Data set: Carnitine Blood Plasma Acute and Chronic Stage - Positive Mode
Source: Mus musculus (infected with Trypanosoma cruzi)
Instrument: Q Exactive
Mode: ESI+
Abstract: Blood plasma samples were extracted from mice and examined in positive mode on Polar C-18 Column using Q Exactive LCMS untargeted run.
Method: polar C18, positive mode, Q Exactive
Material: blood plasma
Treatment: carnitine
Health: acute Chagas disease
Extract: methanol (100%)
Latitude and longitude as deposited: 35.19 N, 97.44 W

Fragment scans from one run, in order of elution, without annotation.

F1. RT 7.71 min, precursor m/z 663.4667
663.4636 100
184.0732 13
86.0968 4
124.9996 4
374.2726 2
278.7835 2

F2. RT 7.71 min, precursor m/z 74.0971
74.0970 100
56.0502 12
57.0342 5
57.0706 2

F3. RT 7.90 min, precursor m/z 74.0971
74.0970 100
56.0502 11
57.0342 5
57.0706 2

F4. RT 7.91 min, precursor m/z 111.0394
88.0047 100
97.0099 61
78.9992 5
100.0111 4
106.0151 3
57.9356 2

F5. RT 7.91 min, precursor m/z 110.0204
87.0045 100
77.9992 12
96.0097 12
98.0140 11
110.0203 9
72.9376 6
69.0453 5
90.9482 4
99.0138 4
74.9982 3

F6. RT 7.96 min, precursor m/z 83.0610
83.0609 100
56.0502 39
69.8725 36
69.0806 5
51.1675 4
62.8606 4

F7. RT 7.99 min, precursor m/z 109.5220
87.0045 100
98.0140 25
96.0097 15
77.9993 13
71.9408 5
89.0088 5
67.0549 4
74.9983 4
72.9378 4
86.0068 4

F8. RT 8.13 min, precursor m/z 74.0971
74.0970 100
56.0502 15
57.0342 7
57.0706 2

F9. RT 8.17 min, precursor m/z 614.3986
334.1586 100
55.9352 29
375.1852 24
90.9482 14
72.9376 13
275.0721 10
332.1403 8
165.9710 8
227.0512 8
277.0880 7

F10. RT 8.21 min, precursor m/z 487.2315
487.2302 100
142.9386 17
367.2797 3
394.2239 2
417.1154 2
82.0844 2
232.2245 2
80.0267 2

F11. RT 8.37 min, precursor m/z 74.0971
74.0970 100
56.0502 10
57.0343 5
57.0706 2

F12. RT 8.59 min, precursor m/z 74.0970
74.0970 100
56.0502 12
57.0343 4
69.4691 3
57.0706 2
57.0454 1

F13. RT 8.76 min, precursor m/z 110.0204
87.0045 100
69.0453 16
96.0096 15
110.0203 14
77.9992 12
98.0140 9
68.0501 5
83.0610 4
93.0452 4
99.0137 4

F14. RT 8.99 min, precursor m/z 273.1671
273.1665 100
255.2512 6
232.2100 3
198.8761 2
72.9219 2

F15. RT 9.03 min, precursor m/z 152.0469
111.0205 100
88.0047 82
97.0099 34
115.9643 29
133.9747 12
78.9993 9
138.9801 7
100.0146 6
116.9724 4
120.0257 4

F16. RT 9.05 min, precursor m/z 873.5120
873.5108 100
219.1743 75
203.1427 14
235.0946 10
184.0731 10
595.3262 10
86.0970 7
163.1121 4
565.3175 3
83.0497 2

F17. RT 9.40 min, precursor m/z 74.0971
74.0970 100
56.0502 11
57.0343 2
57.0706 1
58.0658 1
59.0736 1

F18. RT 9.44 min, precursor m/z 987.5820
791.4324 100
219.1741 22
987.5759 20
203.1425 3
513.2469 2
661.4115 2

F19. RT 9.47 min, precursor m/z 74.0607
74.0606 100
56.0502 12
57.0706 2
57.0341 2
58.0659 1
59.0735 1
57.0454 1

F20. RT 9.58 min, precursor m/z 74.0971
74.0970 100
56.0502 12
57.0343 2
57.0706 1
58.0659 1
59.0737 1

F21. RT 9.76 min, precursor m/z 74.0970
74.0970 100
56.0502 13
57.0706 1
58.0659 1
57.0343 1
59.0736 1

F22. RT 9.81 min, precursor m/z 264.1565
264.1567 100
82.0657 7
219.1747 4
59.0498 4
91.0549 4
108.0591 3
101.0232 3
74.0070 3

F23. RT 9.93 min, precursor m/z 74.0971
74.0970 100
56.0502 16
57.0343 1
58.0660 1
57.0707 1
59.0737 1

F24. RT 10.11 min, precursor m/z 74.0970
74.0970 100
56.0502 15
57.0342 2
58.0659 1
57.0706 1
59.0736 1

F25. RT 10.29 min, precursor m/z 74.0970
74.0970 100
56.0502 16
57.0342 2
57.0705 1
58.0659 1
59.0736 1

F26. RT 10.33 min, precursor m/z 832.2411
91.0579 100
355.0698 92
299.0612 70
73.0474 58
184.0732 57
86.0969 43
167.0554 41
239.0950 37
285.0091 36
114.0736 36

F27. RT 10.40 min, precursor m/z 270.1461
270.1462 100
229.1191 22
229.2354 19
228.1244 16
147.0666 16
57.0707 16
111.0792 12
187.0983 12
110.0720 11
81.0450 11

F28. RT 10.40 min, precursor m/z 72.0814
72.0814 100
55.0550 23
57.0580 10
55.0186 4
56.0502 2
70.0658 1
54.0346 1
53.0394 1

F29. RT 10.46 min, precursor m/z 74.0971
74.0970 100
56.0502 19
57.0342 2
58.0659 1
59.0736 1
57.0706 1

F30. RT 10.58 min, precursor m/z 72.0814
72.0814 100
55.0550 24
57.0581 9
55.0186 5
56.0503 2
54.0346 2
70.0657 1
53.0393 1

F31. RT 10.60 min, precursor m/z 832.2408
355.0695 100
91.0578 95
299.0612 67
73.0474 51
239.0947 41
167.0553 36
114.0736 34
285.0093 31
225.0426 28
149.0448 22

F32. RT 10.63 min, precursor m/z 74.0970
74.0970 100
56.0502 16
57.0342 1
58.0658 1
57.0705 1
59.0737 1

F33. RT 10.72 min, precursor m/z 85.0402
68.0501 100
85.0401 99
58.0659 71
57.0454 14
56.0501 7

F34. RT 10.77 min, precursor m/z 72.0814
72.0814 100
55.0550 24
57.0581 10
55.0186 5
56.0502 2
54.0346 1
70.0658 1
53.0393 1

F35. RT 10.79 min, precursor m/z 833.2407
91.0579 100
355.0693 70
356.0703 56
299.0611 53
73.0474 47
167.0555 40
114.0737 32
239.0949 28
300.0622 27
225.0423 27

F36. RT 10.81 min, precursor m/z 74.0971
74.0970 100
56.0502 14
57.0343 1
59.0737 1
58.0658 1
57.0706 1

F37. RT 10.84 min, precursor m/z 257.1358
257.1358 100
216.1236 6
175.0977 4
136.0867 4
135.0667 4
124.0869 3
93.0452 3
100.9454 3
206.2485 3
97.0766 3

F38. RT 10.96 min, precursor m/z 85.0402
85.0401 100
68.0501 93
58.0659 70
57.0455 10
56.0502 10

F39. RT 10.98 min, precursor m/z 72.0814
72.0814 100
55.0550 23
57.0581 10
55.0186 6
56.0503 2
54.0346 1
70.0657 1
53.0394 1

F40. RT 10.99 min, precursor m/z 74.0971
74.0970 100
56.0502 14
58.0659 1
57.0343 1
59.0737 1
57.0705 1

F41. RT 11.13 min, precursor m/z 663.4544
327.0777 100
439.2032 72
383.1404 66
551.3290 66
607.3914 55
495.2660 52
57.0706 48
251.0465 15
663.4513 12
91.0547 6

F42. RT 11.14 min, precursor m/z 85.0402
68.0501 100
85.0401 90
58.0659 63
56.0503 8
57.0454 5

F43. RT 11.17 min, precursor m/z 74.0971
74.0970 100
56.0502 11
58.0659 2
57.0342 1
59.0737 1
57.0705 1

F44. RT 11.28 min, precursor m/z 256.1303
256.1296 100
57.0705 15
188.0919 15
214.1092 15
88.0762 13
215.1039 13
216.1111 13
81.0451 11
239.1480 11
107.0604 11

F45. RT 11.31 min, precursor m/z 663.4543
327.0776 100
439.2031 75
551.3290 73
383.1404 69
495.2656 54
607.3915 53
57.0706 46
251.0467 16
663.4507 10
147.1169 7

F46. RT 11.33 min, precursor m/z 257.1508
107.0606 100
148.0867 96
133.0758 65
124.0866 63
177.1135 62
135.9238 60
132.0557 54

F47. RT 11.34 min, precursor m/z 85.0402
68.0501 100
85.0401 99
58.0659 80
56.0501 9
57.0455 6

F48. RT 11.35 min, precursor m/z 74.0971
74.0970 100
56.0502 15
58.0658 1
57.0342 1
59.0737 1
57.0706 1

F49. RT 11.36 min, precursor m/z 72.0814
72.0814 100
55.0550 24
57.0580 9
55.0186 6
56.0502 2
70.0657 1
54.0346 1
53.0394 1

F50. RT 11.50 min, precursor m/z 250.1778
250.1786 100
81.0451 9
204.1244 8
163.0974 7
80.9520 5
95.0609 5
136.0866 5
232.0749 5
96.0811 4
111.0919 4

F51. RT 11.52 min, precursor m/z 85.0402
68.0501 100
58.0659 78
85.0401 75
57.0455 8
56.0502 6

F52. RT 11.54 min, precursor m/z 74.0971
74.0970 100
56.0502 13
57.0342 1
58.0658 1
59.0737 1
57.0706 1

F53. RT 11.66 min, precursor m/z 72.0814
72.0814 100
55.0550 24
57.0580 10
55.0186 6
56.0502 2
70.0657 1
53.0394 1
54.0346 1

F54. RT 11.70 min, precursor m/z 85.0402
68.0501 100
85.0401 94
58.0659 84
57.0455 7
56.0502 5

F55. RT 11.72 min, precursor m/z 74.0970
74.0970 100
56.0502 12
58.0659 1
59.0736 1
57.0342 1

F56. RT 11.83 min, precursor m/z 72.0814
72.0814 100
55.0550 22
57.0581 10
55.0186 6
56.0503 2
70.0658 1
53.0393 1
54.0346 1

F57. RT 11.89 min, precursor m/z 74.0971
74.0970 100
56.0502 12
58.0659 1
57.0343 1
59.0736 1

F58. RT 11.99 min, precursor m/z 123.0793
82.0531 100
123.0794 12
95.0496 5
81.0453 4
80.0501 2
95.0609 2
96.0562 2
96.0811 2
68.0500 2
54.0345 2

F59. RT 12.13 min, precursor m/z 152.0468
88.0047 100
111.0204 99
115.9642 33
97.0099 20
133.9747 14
78.9993 9
138.9800 8
100.0145 7
116.9723 5
69.9939 3

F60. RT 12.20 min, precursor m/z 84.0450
84.0449 100
56.0502 21

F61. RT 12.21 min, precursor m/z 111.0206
88.0047 100
97.0099 53
111.0205 7
87.0045 2
106.0151 2
100.0114 2
78.9992 2
98.9616 1

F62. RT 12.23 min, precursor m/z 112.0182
89.0024 100
98.0077 61
112.0181 8
79.9971 7
100.0112 7
107.0128 4
88.0047 4
97.0100 4
59.9310 2
101.0114 2

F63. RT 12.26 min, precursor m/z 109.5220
87.0045 100
77.9993 14
96.0097 14
72.9376 3
86.0070 3
98.0142 3
90.9481 2

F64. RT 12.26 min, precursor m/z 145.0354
122.0194 100
121.9663 82
62.9298 33
145.0353 16
103.9559 12
97.0080 11
140.0298 8
78.9976 7
60.9872 6
104.0089 5

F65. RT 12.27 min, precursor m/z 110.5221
87.0045 100
88.0047 83
97.0099 45
77.9993 14
96.0098 10
72.9377 6
99.0137 5
78.9994 4
106.0153 3
90.9481 3

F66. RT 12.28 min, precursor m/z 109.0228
86.0069 100
98.0140 30
77.0016 15
74.9982 10
95.0120 9
67.0549 5
71.9407 5
89.0088 4
70.9423 4
109.0223 3

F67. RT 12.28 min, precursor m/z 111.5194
88.0047 100
89.0023 63
97.0099 58
98.0076 33
100.0120 10
78.9993 4
70.9584 3
57.9356 3
56.9656 3
100.9571 2

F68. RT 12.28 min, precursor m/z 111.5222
88.0047 100
97.0099 55
89.0024 51
98.0076 25
78.9997 3
100.0119 3
70.9584 2
56.9655 2
100.9568 2
60.0450 1

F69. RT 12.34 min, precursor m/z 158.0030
125.0026 100
97.0080 69
106.9922 67
78.9976 30
130.0080 16
148.0185 15
120.0238 8
158.0031 4
112.1123 3
116.9612 3

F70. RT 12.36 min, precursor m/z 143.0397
120.0238 100
138.0342 46
97.0080 36
78.9976 16
102.0133 13
118.9676 11
60.9872 8
114.9655 3
72.9377 3
69.0340 3

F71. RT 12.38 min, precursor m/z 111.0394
88.0047 100
97.0099 49
87.0043 10
78.9995 4
69.9823 4
106.0150 1
56.9655 1
96.0098 1
60.0449 1
99.0141 1

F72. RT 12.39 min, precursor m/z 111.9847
89.0024 100
98.0076 57
70.9585 13
88.0047 11
70.9423 11
97.0099 5
79.9969 4
100.0110 4
88.9690 3
77.0133 3

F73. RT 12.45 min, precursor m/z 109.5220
87.0045 100
77.9993 12
96.0097 11
86.0069 3
72.9377 3
90.9481 2
70.9876 1

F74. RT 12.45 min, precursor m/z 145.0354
121.9664 100
122.0194 75
62.9298 38
103.9559 14
97.0080 8
145.0352 7
78.9977 6
140.0299 4
60.9872 3
104.0089 3

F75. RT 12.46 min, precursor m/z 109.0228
86.0069 100
77.0016 11
95.0121 11
74.9981 8
98.0138 7
70.9423 4
71.9407 4
88.9529 3
67.0546 2
